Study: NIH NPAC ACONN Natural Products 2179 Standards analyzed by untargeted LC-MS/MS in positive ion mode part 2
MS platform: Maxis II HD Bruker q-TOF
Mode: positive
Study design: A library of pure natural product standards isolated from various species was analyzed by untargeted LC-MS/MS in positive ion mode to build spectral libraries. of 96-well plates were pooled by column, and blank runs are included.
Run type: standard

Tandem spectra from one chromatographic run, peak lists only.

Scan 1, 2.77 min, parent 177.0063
#m/z (Th)	Int.
95.0086	1.000
104.0144	0.638
86.0032	0.388
96.0050	0.322
116.0058	0.206
147.0065	0.159
117.0047	0.155
105.0116	0.129
86.9998	0.111
125.0106	0.104
108.9945	0.080
126.0090	0.075
146.0085	0.075
76.9982	0.068
77.9909	0.063
87.9976	0.046
118.0014	0.043
127.0062	0.041
107.0038	0.041
108.0006	0.039
97.0029	0.039
99.9909	0.023
137.0051	0.023
107.9839	0.022

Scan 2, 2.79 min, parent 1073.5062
#m/z (Th)	Int.
469.3344	1.000
451.3223	0.863
405.3167	0.680
187.1493	0.346
199.1507	0.335
433.3151	0.306
235.1688	0.302
452.3250	0.289
470.3373	0.278
189.1638	0.245
247.1684	0.245
159.1157	0.242
423.3288	0.236
217.1584	0.218
601.3826	0.215
201.1651	0.210
406.3218	0.196
97.0276	0.193
645.3713	0.191
627.3557	0.167
203.1437	0.157
453.3350	0.154
121.1022	0.145
393.3110	0.145
147.0639	0.144
487.3477	0.142
177.1628	0.141
421.3148	0.141
141.0198	0.132
435.3305	0.126
265.1956	0.125
225.1603	0.125
111.0438	0.122
434.3142	0.119
175.1446	0.117
229.1955	0.116

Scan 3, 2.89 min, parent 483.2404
#m/z (Th)	Int.
79.0203	1.000
323.2013	0.693
369.2069	0.599
341.2173	0.580
351.1948	0.535
153.0554	0.323
145.0999	0.292
125.0600	0.184
370.2088	0.170
333.1854	0.167
119.0896	0.146
405.2347	0.144
387.2200	0.142
187.1522	0.140
155.0696	0.128
359.2231	0.120
133.1011	0.115
305.1967	0.115
189.0940	0.112
143.0855	0.106
109.0645	0.102
325.2161	0.100
197.1345	0.095
342.2120	0.091
159.0816	0.089
185.1364	0.088
324.2095	0.087
161.0916	0.084
423.2533	0.083
159.1181	0.082
161.1336	0.082
171.1132	0.082
352.2007	0.082
287.1837	0.074
229.1572	0.074
162.1432	0.069

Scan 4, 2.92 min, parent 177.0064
#m/z (Th)	Int.
95.0088	1.000
104.0143	0.448
116.0053	0.290
96.0060	0.280
86.0032	0.260
86.9973	0.188
125.0111	0.165
97.0010	0.154
147.0063	0.146
105.0138	0.142
117.0036	0.119
108.9948	0.089
126.0095	0.087
87.9988	0.067
118.0000	0.065
76.9983	0.056
77.9882	0.048
146.0073	0.044
107.9978	0.034
137.0041	0.029
119.9945	0.026
120.9630	0.021

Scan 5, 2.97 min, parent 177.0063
#m/z (Th)	Int.
95.0088	1.000
104.0143	0.436
96.0057	0.380
86.0028	0.340
116.0053	0.233
86.9948	0.205
117.0047	0.178
147.0066	0.105
97.0029	0.098
105.0127	0.086
87.9958	0.083
118.0017	0.082
126.0095	0.080
125.0106	0.075
108.9951	0.054
77.9889	0.043
88.9960	0.038
107.9978	0.035
118.9954	0.035
146.0073	0.030
109.9884	0.029
76.9980	0.027
138.0009	0.026
78.9857	0.025
106.0098	0.025
94.9821	0.023

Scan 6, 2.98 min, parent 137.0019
#m/z (Th)	Int.
95.9988	1.000
95.0086	1.000
86.9920	0.749
86.0034	0.354
104.0148	0.324
77.9867	0.265
116.0065	0.155
97.0000	0.114
76.9940	0.083
87.9266	0.077
125.0096	0.049
118.9934	0.043
99.0047	0.042
104.9987	0.038
102.9504	0.035
78.0136	0.030
87.8859	0.030
120.9652	0.030
98.9846	0.029
101.9978	0.027
86.9021	0.027
70.9799	0.027
87.0229	0.026
95.0955	0.026
87.0675	0.025
95.9647	0.025
109.9867	0.025
108.0053	0.024
100.0027	0.023
87.9971	0.022
88.9904	0.020
80.0100	0.020

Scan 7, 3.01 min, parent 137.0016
#m/z (Th)	Int.
86.9926	1.000
95.0088	0.957
95.9985	0.923
104.0143	0.502
77.9875	0.290
86.0045	0.230
116.0075	0.087
86.0702	0.055
125.0114	0.047
87.9997	0.046
86.9065	0.044
98.9895	0.043
100.9925	0.040
105.0048	0.032
94.9818	0.031
108.0043	0.027
99.0074	0.026
116.9932	0.024
97.0001	0.022
80.0968	0.022
78.0126	0.021

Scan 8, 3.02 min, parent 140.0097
#m/z (Th)	Int.
99.0059	1.000
97.0058	0.953
124.9653	0.569
80.9917	0.460
122.9700	0.326
110.0008	0.313
108.9984	0.249
125.0003	0.227
101.9953	0.206
118.9948	0.203
88.0007	0.163
125.9715	0.144
117.0120	0.114
126.9699	0.113

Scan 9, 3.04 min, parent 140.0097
#m/z (Th)	Int.
97.0056	1.000
124.9642	0.845
78.9967	0.676
80.9941	0.543
99.0037	0.470
118.9952	0.242
88.9873	0.215
119.0148	0.176
76.9634	0.169
115.0117	0.160
122.9562	0.151
125.9560	0.147
106.9572	0.146
125.9745	0.143
110.0107	0.139
88.9660	0.138
90.9833	0.129

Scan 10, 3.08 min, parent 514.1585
#m/z (Th)	Int.
163.0397	1.000
124.9871	0.278
135.0429	0.219
117.0287	0.193
119.0826	0.174
135.0767	0.171
403.1425	0.153
279.0385	0.148
143.0854	0.143
145.0358	0.141
219.0175	0.139
357.1501	0.131
161.0124	0.129
226.1416	0.128
389.1807	0.125
385.1457	0.116
177.0037	0.112
136.0455	0.110
217.0359	0.108
173.0125	0.106
345.0582	0.105
156.0583	0.103
257.0815	0.102
261.0173	0.100
175.1198	0.100
109.0659	0.097
117.0698	0.096
325.0966	0.094
122.0683	0.087
236.0742	0.087
238.0774	0.087
307.0416	0.087
392.2400	0.086
91.0495	0.083
255.0371	0.083
343.1294	0.082

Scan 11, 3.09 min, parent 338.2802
#m/z (Th)	Int.
338.2804	1.000
226.1549	0.424
142.0869	0.150
116.0687	0.139
125.1075	0.090
101.9516	0.077
166.1318	0.075
97.0751	0.062
154.1346	0.061
217.9792	0.043
215.9829	0.041
157.0951	0.040
74.0593	0.034
119.9619	0.032
124.0979	0.029
198.1248	0.025
227.1498	0.025
70.0616	0.023
199.9716	0.020
226.7993	0.019
96.0799	0.019
232.9677	0.018
184.8972	0.017
111.0920	0.017
156.0851	0.016
100.0756	0.015
137.1062	0.014
72.0786	0.014
281.7672	0.014
91.0082	0.014
179.9633	0.013
208.1492	0.013
83.0563	0.013
116.0416	0.013
124.0772	0.013
98.0811	0.012

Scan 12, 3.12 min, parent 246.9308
#m/z (Th)	Int.
159.0054	1.000
186.9267	0.728
187.0024	0.518
153.8931	0.510
171.9044	0.495
168.9177	0.368
143.0139	0.295
90.9036	0.257
143.9825	0.253
168.9904	0.237
189.9132	0.221
125.0017	0.138
140.9972	0.132
125.9773	0.079
142.9823	0.078
187.9265	0.077
110.0171	0.053
109.9791	0.052
181.0691	0.048
160.0137	0.047
79.0236	0.045
142.0036	0.042
97.0063	0.041
87.9040	0.041
78.9956	0.039
204.9393	0.038
174.0161	0.035
147.1183	0.032
170.9019	0.032
172.9880	0.031
158.9722	0.030
155.8995	0.030
80.9933	0.029
246.9293	0.029
130.0814	0.029
126.0002	0.028
